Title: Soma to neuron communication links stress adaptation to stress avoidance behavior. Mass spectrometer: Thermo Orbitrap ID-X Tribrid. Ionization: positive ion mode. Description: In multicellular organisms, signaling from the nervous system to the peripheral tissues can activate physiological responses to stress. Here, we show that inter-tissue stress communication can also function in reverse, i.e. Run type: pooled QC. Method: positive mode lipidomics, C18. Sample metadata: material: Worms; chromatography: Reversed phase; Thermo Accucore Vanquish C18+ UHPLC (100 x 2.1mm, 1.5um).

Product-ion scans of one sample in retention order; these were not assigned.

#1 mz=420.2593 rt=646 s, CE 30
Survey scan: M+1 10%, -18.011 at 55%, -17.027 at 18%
103.935	999
112.932	898
207.988	796
397.187	882

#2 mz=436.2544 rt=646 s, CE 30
57.011	257
149.023	999
167.034	291
179.144	270
301.914	298

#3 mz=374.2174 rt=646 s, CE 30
88.112	999
97.464	677
123.481	564
352.963	552

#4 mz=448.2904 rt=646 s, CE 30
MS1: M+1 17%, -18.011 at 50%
88.112	999
158.087	482
190.068	618
299.180	592

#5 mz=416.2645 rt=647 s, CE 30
56.051	443
88.112	999
89.046	436
109.065	563
157.104	443
207.856	454

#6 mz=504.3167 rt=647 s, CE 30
59.423	564
75.326	586
88.112	999

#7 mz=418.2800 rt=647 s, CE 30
88.112	999
173.946	734
195.021	673
261.794	849

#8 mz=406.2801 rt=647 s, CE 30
123.047	818
141.928	999
152.830	927
180.868	987
225.935	878
230.875	996

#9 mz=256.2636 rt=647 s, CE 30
55.130	176
61.386	184
101.254	165
168.977	210
176.190	157
256.263	999

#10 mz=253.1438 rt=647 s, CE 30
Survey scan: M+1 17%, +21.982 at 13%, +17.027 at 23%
60.212	763
100.454	697
144.892	786
204.778	729
210.735	692
216.080	999

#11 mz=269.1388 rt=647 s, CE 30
69.069	912
84.599	903
122.291	953
131.860	999
216.360	908

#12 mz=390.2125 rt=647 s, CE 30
88.112	105
149.023	999
160.210	134
167.033	157

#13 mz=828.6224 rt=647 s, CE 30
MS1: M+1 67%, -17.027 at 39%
125.022	38
184.073	999
189.977	46
770.569	84

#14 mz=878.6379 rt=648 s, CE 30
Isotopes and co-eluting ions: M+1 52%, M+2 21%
152.882	37
178.170	50
184.073	999
313.750	44

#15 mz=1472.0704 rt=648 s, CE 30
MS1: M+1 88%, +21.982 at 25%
184.073	999
184.970	35
263.472	33
758.568	54

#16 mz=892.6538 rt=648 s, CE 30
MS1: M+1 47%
94.914	43
184.073	999
327.897	40
344.239	49
834.599	53

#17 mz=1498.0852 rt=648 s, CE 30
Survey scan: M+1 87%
184.073	999
185.077	37
758.570	98

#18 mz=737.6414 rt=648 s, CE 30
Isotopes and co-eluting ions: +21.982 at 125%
184.073	999

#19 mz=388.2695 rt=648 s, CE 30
88.112	999
117.019	407
123.080	616
203.983	426

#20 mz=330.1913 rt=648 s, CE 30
51.965	896
89.749	897
93.736	895
102.079	952
103.813	999
316.867	902

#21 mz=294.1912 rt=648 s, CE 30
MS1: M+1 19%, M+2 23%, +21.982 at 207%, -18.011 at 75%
53.346	945
58.119	999
74.126	918
108.395	844
123.993	829
128.600	970

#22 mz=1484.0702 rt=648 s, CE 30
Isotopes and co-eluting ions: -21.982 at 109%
184.073	999
209.741	105
657.476	91
713.345	115

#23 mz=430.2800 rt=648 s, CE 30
51.909	600
68.953	446
88.112	999
271.714	428
324.692	451

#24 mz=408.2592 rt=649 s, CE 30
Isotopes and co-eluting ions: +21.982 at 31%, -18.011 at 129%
71.352	996
74.180	883
78.216	775
88.754	762
94.764	784
97.065	999
133.111	834
137.243	708

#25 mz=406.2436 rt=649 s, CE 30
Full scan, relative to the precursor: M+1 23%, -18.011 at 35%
62.949	807
68.710	999
73.379	875
99.869	888
114.627	930
250.561	954
294.628	808
300.152	846

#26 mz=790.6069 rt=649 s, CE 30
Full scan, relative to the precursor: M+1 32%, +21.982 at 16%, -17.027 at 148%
84.930	114
184.073	999
341.180	134
604.543	154
725.303	115

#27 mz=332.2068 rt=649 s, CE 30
52.143	733
64.377	758
83.778	762
92.416	670
133.831	797
143.252	760
169.087	999
185.511	766
227.438	730
293.691	758

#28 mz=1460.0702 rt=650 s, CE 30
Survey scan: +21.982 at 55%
184.074	999
209.940	75
396.544	82
505.355	77

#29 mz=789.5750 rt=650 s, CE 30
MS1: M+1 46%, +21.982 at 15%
91.005	208
123.081	208
184.074	999
275.185	250
603.535	732

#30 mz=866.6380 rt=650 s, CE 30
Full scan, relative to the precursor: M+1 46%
95.527	76
103.289	62
127.331	67
149.890	67
184.073	999
322.952	63

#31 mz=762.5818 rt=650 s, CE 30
86.097	62
120.966	174
158.815	44
164.008	253
176.890	52
184.073	999
185.076	491
186.078	437
187.083	71
309.348	53
529.952	53
599.510	73
621.484	354
633.697	49
719.475	65

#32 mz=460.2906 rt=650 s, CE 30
103.622	565
159.066	999
183.046	427
383.312	502

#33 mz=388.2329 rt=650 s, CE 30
73.983	269
74.327	326
77.364	331
88.112	999
97.269	299
105.250	311
111.869	329
164.253	298

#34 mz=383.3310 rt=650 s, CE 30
53.576	210
70.314	185
92.534	199
101.653	197
103.858	211
288.400	251
295.369	196
383.330	999

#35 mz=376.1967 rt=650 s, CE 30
79.671	768
106.543	931
112.557	999
233.156	720

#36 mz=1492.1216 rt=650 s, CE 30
153.947	87
184.073	999
185.077	178
327.287	210
328.290	113
339.290	123
463.203	96
599.502	687
600.513	506
611.500	690
611.613	105
612.507	473

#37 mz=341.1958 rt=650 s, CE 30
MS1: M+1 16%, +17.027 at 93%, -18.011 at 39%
52.951	847
55.016	820
61.085	854
71.079	770
73.947	859
75.001	778
92.872	888
104.928	821
133.012	833
165.199	999
172.930	907
192.101	966
219.095	771
247.147	821
248.887	882
261.047	978
308.128	845
320.222	871

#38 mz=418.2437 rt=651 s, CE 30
56.613	807
58.271	826
63.377	909
64.760	706
74.247	760
88.112	940
99.778	900
100.884	906
118.197	775
164.253	776
249.680	999

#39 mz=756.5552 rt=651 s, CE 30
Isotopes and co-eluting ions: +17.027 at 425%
123.119	137
167.126	124
184.073	999
264.231	167
337.960	120
572.854	130
587.505	316
613.521	151
624.223	128

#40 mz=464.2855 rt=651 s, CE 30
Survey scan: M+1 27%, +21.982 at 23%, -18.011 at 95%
54.004	758
72.077	900
123.080	999
351.797	869

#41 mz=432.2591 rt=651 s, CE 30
88.112	999
119.047	706
269.151	675
355.281	747
364.169	706

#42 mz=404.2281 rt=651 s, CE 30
58.957	683
88.112	999
111.081	587
385.353	678

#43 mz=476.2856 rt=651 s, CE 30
53.995	989
57.487	999
64.970	968

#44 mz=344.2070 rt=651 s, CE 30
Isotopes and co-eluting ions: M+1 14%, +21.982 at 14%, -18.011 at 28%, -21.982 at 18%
58.857	700
60.426	694
71.743	999
119.278	627
255.609	684

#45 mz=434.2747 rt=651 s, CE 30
50.313	989
88.111	999
161.974	909
176.013	806
411.562	851

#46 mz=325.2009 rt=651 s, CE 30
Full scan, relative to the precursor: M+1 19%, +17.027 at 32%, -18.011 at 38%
57.173	852
59.153	890
59.940	724
61.451	999
70.953	927
77.223	895
111.422	823
125.344	964
138.240	841
141.993	727
208.471	904

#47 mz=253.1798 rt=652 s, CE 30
69.379	839
87.462	850
92.801	686
101.944	778
218.615	915
219.379	999

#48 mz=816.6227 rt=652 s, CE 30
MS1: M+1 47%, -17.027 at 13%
86.097	31
184.073	999
758.568	73

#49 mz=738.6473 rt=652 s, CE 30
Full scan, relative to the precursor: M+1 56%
184.073	999

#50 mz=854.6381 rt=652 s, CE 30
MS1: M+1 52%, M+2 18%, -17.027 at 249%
102.128	120
184.073	999
796.585	66
799.450	62

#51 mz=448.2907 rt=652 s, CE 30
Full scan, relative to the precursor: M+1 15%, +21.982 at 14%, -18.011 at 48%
57.169	539
60.302	494
88.112	999
94.863	457
98.762	506
192.394	524
280.412	512

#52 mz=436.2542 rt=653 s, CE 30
97.399	310
149.024	999
206.302	368
223.469	297
305.142	289

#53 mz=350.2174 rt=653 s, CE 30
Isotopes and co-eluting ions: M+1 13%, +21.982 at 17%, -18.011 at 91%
50.409	883
64.219	933
79.447	885
80.490	963
84.784	870
84.796	833
175.931	999
179.753	896

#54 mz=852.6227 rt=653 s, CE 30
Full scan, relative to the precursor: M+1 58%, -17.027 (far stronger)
149.534	170
184.074	516
625.520	999
801.529	210

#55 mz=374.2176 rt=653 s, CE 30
58.232	717
67.682	758
77.617	832
89.477	749
151.791	675
154.641	725
228.310	999
257.632	839

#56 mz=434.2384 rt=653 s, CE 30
93.797	999
96.639	847
101.612	750
138.447	842
178.373	879

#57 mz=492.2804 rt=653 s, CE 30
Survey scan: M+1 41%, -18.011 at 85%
67.360	847
67.601	852
73.470	999
283.670	806
402.877	964

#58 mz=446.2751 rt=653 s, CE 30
50.066	599
68.023	661
88.112	999
216.946	606
323.142	640

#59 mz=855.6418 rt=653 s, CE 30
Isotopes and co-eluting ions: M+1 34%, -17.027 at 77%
105.978	100
146.982	491
184.073	999
218.187	87
651.535	133
673.515	853
797.512	300

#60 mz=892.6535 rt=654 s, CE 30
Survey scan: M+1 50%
184.073	999
834.602	38

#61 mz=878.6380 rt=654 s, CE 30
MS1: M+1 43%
184.073	999
820.590	47

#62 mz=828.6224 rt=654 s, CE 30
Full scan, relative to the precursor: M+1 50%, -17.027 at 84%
112.089	46
184.073	999
338.983	46
664.758	45
770.575	86

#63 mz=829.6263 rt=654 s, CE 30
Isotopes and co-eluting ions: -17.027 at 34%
123.118	93
146.970	103
146.982	547
184.073	999
272.922	90
477.955	88
647.501	900
771.496	243

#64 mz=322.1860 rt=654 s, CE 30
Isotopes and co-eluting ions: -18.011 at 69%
61.479	893
119.498	961
131.512	997
313.626	999

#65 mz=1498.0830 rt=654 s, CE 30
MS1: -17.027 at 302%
184.073	999
242.237	90
422.836	93
872.996	115
1115.614	104
1333.445	105

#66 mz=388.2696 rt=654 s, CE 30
88.112	999
114.583	828

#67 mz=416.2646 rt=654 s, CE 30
55.263	799
56.551	879
56.945	968
64.732	888
88.113	921
107.284	783
129.495	999
200.357	973
206.659	897
335.468	834

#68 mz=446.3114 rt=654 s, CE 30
50.552	639
60.350	659
88.112	999
97.219	639
113.412	800
118.190	604
143.062	721
210.449	640
432.752	746

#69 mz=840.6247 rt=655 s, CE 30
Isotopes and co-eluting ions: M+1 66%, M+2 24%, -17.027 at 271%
88.111	61
102.127	55
184.073	999
488.540	59
612.508	69

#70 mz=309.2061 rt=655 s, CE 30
51.078	927
57.678	910
65.500	938
90.798	999
97.164	905
117.537	930
134.760	981
148.478	937

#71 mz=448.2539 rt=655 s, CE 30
51.647	435
65.751	561
88.112	999
128.367	462

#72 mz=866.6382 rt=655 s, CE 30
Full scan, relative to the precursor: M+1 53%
184.073	999
808.589	52

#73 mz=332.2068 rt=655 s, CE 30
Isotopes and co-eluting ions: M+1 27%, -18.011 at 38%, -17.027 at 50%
52.794	907
59.396	924
67.110	943
90.394	999
105.463	871

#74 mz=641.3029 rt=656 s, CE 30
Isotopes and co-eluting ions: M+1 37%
71.429	809
73.214	835
308.768	992
337.014	999
601.451	878
